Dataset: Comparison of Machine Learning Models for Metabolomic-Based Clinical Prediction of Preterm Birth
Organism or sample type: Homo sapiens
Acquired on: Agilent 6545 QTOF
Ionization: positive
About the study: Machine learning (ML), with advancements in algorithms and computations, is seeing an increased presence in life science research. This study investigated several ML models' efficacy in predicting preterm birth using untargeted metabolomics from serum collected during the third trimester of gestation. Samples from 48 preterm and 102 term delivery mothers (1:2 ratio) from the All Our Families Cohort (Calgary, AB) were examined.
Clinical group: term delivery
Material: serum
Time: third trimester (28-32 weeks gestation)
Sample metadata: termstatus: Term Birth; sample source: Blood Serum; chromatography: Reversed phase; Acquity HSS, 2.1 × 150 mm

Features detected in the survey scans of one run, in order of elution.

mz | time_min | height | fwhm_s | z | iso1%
321.121 | 5.85 | 2.3e3 | 4 | - | -
223.048 | 5.85 | 1.9e3 | 4 | - | -
263.057 | 5.85 | 1.3e3 | 4 | - | -
345.158 | 5.85 | 8.9e2 | 4 | - | -
332.120 | 5.85 | 8.7e2 | 4 | - | -
117.091 | 5.85 | 8.6e2 | 4 | - | -
217.090 | 5.85 | 7.2e2 | 4 | - | -
456.141 | 5.85 | 5.8e2 | 4 | - | -
237.061 | 5.85 | 4.6e2 | 3 | - | -
297.062 | 5.85 | 1.4e3 | 4 | - | -
217.589 | 5.85 | 1.2e3 | 3 | - | -
131.929 | 5.85 | 7.3e2 | 4 | - | -
331.617 | 5.85 | 6.2e2 | 3 | - | -
416.148 | 5.85 | 5.1e2 | 2 | - | -
469.192 | 5.85 | 4.8e2 | 4 | - | -
533.186 | 5.85 | 4.8e2 | 3 | - | -
205.083 | 5.86 | 2.7e3 | 5 | 1 | 14
343.067 | 5.86 | 2.3e3 | 4 | - | -
324.135 | 5.86 | 9.9e2 | 4 | 2 | 34
327.143 | 5.86 | 5.8e2 | 6 | - | -
376.238 | 5.86 | 5.6e2 | 7 | - | -
235.092 | 5.87 | 1.7e3 | 7 | - | -
203.111 | 5.87 | 5.8e2 | 4 | - | -
251.088 | 5.87 | 5.1e2 | 15 | - | -
112.991 | 5.87 | 7.2e2 | 9 | - | -
186.005 | 5.87 | 5.0e2 | 7 | - | -
203.065 | 5.88 | 4.8e2 | 3 | - | -
375.234 | 5.88 | 3.4e3 | 8 | - | -
136.056 | 5.88 | 1.6e3 | 9 | - | -
581.350 | 5.89 | 3.2e3 | 7 | 1 | 24
329.193 | 5.89 | 1.8e3 | 6 | 1 | 18
237.109 | 5.89 | 1.0e3 | 7 | - | -
196.131 | 5.89 | 9.2e2 | 3 | - | -
239.125 | 5.89 | 3.1e3 | 5 | 1 | 14
172.028 | 5.89 | 1.7e3 | 6 | - | -
283.151 | 5.89 | 1.5e3 | 5 | - | -
161.065 | 5.89 | 1.4e3 | 10 | - | -
507.276 | 5.89 | 6.7e2 | 11 | - | -
281.135 | 5.89 | 6.3e2 | 5 | - | -
359.007 | 5.90 | 4.8e2 | 3 | - | -
